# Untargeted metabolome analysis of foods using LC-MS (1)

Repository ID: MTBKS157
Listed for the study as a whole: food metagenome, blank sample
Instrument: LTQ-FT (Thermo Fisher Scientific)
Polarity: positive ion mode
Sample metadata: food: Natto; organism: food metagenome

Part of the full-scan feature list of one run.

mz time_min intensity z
971.487 60.48 1.7e5 1
478.338 60.48 1.4e5 -
1091.565 60.73 6.5e5 1
719.846 60.73 3.2e5 2
331.102 60.73 2.7e5 1
504.171 60.73 1.8e5 1
418.280 60.73 1.3e5 -
711.334 60.81 5.1e5 2
1414.658 60.81 4.1e5 2
945.506 60.81 4.0e5 1
1407.652 60.81 1.9e5 1
1141.577 60.81 1.4e5 1
404.301 60.92 1.5e5 1
1094.562 60.92 1.4e5 2
892.352 60.96 1.3e5 1
382.154 61.00 5.2e5 1
767.459 61.00 1.8e5 1
1121.576 61.00 1.6e5 1
957.507 61.06 9.6e5 1
1142.079 61.06 1.6e5 1
463.145 61.10 1.6e5 1
418.270 61.10 1.6e5 1
981.347 61.10 1.4e5 1
1276.106 61.18 3.7e5 1
781.438 61.26 4.3e5 1
973.501 61.32 9.5e5 1
1045.523 61.32 1.3e5 1
783.452 61.34 4.8e5 1
1245.594 61.34 2.2e5 1
333.263 61.50 2.1e5 1
400.269 61.57 1.8e5 1
416.276 61.83 3.1e5 1
987.515 61.83 1.6e5 1
774.386 61.88 1.1e6 1
1392.157 62.00 3.9e5 2
1245.593 62.00 2.5e5 1
1017.526 62.00 2.2e5 1
929.512 62.07 8.9e5 1
783.453 62.07 5.9e5 1
1391.657 62.07 5.2e5 1
696.328 62.07 2.2e5 2
1061.556 62.07 1.7e5 1
651.410 62.07 1.4e5 1
1113.548 62.07 1.3e5 1
537.275 62.14 2.2e5 1
1073.593 62.36 1.4e5 1
957.507 62.45 1.2e6 1
1069.343 62.51 2.5e5 -
1068.841 62.56 4.1e5 1
1068.587 62.56 3.0e5 2
987.518 62.56 1.5e5 1
1311.724 62.56 1.4e5 3
1071.086 62.81 3.7e5 2
1059.539 62.81 3.1e5 1
418.316 62.89 4.5e5 1
432.295 62.89 3.4e5 1
1368.761 62.94 2.8e5 -
400.269 62.94 2.2e5 1
1194.573 63.08 1.4e5 2
945.505 63.15 1.0e6 1
1115.547 63.15 4.9e5 2
331.102 63.15 2.8e5 1
504.171 63.15 2.0e5 1
1284.117 63.20 1.9e5 2
1051.077 63.20 1.3e5 2
646.817 63.25 2.1e5 2
943.523 63.63 6.4e5 1
685.451 63.88 8.8e5 1
999.518 63.92 1.9e5 1
457.368 63.95 2.3e5 1
783.455 64.00 5.4e5 1
1246.105 64.00 1.7e5 -
1245.602 64.04 9.3e5 1
250.112 64.08 1.6e5 -
797.473 64.15 2.5e5 1
959.863 64.15 2.0e5 -
959.155 64.19 1.8e5 -
960.769 64.19 1.5e5 -
959.962 64.19 1.5e5 -
960.178 64.19 1.5e5 -
960.047 64.19 1.3e5 -
537.276 64.23 1.7e5 1
960.783 64.23 1.6e5 -
958.490 64.23 1.4e5 -
927.498 64.49 1.6e5 1
759.503 64.77 1.6e5 1
925.481 64.81 7.6e5 1
414.285 64.87 8.1e5 1
957.507 64.92 1.2e6 1
955.492 64.99 2.0e5 1
883.468 64.99 1.9e5 1
1057.561 65.02 5.9e5 1
913.518 65.02 2.1e5 1
605.442 65.20 3.4e5 1
617.406 65.24 1.1e6 1
441.373 65.24 4.6e5 1
781.475 65.28 1.0e6 1
599.396 65.28 7.6e5 1
423.363 65.28 3.0e5 1
925.519 65.32 6.2e5 1
